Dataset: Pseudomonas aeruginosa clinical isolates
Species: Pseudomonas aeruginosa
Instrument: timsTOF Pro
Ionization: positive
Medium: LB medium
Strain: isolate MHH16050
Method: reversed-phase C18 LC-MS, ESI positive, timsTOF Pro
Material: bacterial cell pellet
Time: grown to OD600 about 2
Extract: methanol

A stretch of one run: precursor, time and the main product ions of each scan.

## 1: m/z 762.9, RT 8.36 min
<productMz>70.7 86.6 167.0 184.0 211.9 212.9 228.9 229.9 316.0 441.2</productMz>
<rel>46 37 11 12 97 9 100 11 9 31</rel>

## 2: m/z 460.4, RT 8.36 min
<productMz>70.7 71.7 72.7 98.5 126.3 169.1 196.9 262.9 360.3 361.3</productMz>
<rel>100 3 15 9 8 31 24 18 19 3</rel>

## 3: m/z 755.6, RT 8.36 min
<productMz>70.7 72.7 136.2 169.1 181.0 196.9 291.9 328.2 421.9 458.4</productMz>
<rel>56 16 100 16 16 27 21 41 16 12</rel>

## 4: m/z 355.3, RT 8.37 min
<productMz>70.7 72.7 84.6 86.6 98.5 107.4 116.3 120.3 130.2 218.8</productMz>
<rel>100 27 18 29 9 9 32 10 9 9</rel>

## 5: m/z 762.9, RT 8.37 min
<productMz>70.7 86.6 167.0 184.0 211.9 212.9 228.9 229.9 316.0 441.2</productMz>
<rel>49 34 11 10 90 9 100 11 8 29</rel>

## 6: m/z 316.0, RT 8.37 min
<productMz>70.7 84.6 118.3 130.2 132.2 142.2 146.1 159.1 170.0 187.9</productMz>
<rel>19 50 38 88 37 31 35 23 19 100</rel>

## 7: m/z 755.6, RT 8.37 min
<productMz>70.7 72.7 84.6 136.2 169.1 181.0 196.9 291.9 328.2 421.9</productMz>
<rel>57 16 21 100 12 16 22 16 39 14</rel>

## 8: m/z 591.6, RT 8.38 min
<productMz>70.7 120.3 122.3 166.0 169.1 196.9 208.9 210.9 262.9 326.1</productMz>
<rel>100 8 13 16 20 17 8 8 23 13</rel>

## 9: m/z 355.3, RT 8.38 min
<productMz>70.7 71.7 72.7 86.6 88.5 110.4 116.3 120.3 129.3 149.1</productMz>
<rel>100 15 27 13 8 26 15 8 9 12</rel>

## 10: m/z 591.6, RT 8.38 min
<productMz>70.7 122.3 166.0 169.1 196.9 208.9 210.9 262.9 263.9 326.1</productMz>
<rel>100 11 28 33 38 10 15 52 10 23</rel>

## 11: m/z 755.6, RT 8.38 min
<productMz>70.7 72.7 84.6 136.2 169.1 181.0 196.9 291.9 328.2 421.9</productMz>
<rel>69 21 13 100 11 13 19 17 46 11</rel>

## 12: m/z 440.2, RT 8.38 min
<productMz>70.7 71.7 86.6 98.5 183.0 210.9 228.9 229.9 326.1 327.2</productMz>
<rel>100 5 33 9 18 17 21 4 37 5</rel>
